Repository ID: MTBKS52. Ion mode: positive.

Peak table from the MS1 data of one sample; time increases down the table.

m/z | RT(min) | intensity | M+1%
112.513 | 13.05 | 1.7e1 | -
341.264 | 13.05 | 1.7e1 | -
829.439 | 13.06 | 5.7e1 | -
570.437 | 13.06 | 2.4e1 | -
678.469 | 13.06 | 1.7e1 | -
588.352 | 13.07 | 6.3e1 | -
113.017 | 13.07 | 2.8e1 | -
243.888 | 13.07 | 2.1e1 | -
273.074 | 13.10 | 1.7e1 | -
111.519 | 13.11 | 5.1e1 | -
927.432 | 13.11 | 4.5e1 | -
467.210 | 13.11 | 3.2e1 | -
182.967 | 13.12 | 3.0e1 | -
464.712 | 13.12 | 2.5e1 | -
928.412 | 13.12 | 2.4e1 | -
812.464 | 13.12 | 1.7e1 | -
271.186 | 13.12 | 5.9e1 | -
627.362 | 13.12 | 1.8e1 | -
875.506 | 13.13 | 4.4e1 | -
464.723 | 13.13 | 2.8e1 | -
570.444 | 13.13 | 2.6e1 | -
976.414 | 13.13 | 2.2e1 | 68
385.294 | 13.13 | 1.8e1 | -
667.399 | 13.13 | 1.7e1 | -
467.718 | 13.13 | 1.6e1 | -
614.481 | 13.13 | 1.6e1 | -
902.460 | 13.14 | 7.1e1 | 49
929.439 | 13.14 | 2.8e1 | -
911.466 | 13.14 | 2.3e1 | -
918.564 | 13.14 | 2.2e1 | -
137.962 | 13.14 | 1.6e1 | -
587.344 | 13.15 | 1.6e1 | -
279.195 | 13.16 | 4.5e1 | -
551.408 | 13.16 | 2.5e1 | -
1307.765 | 13.16 | 2.2e1 | -
682.331 | 13.17 | 4.3e1 | 61
261.221 | 13.17 | 3.3e1 | -
493.169 | 13.18 | 3.5e1 | -
112.517 | 13.18 | 2.5e1 | -
142.992 | 13.18 | 1.6e1 | -
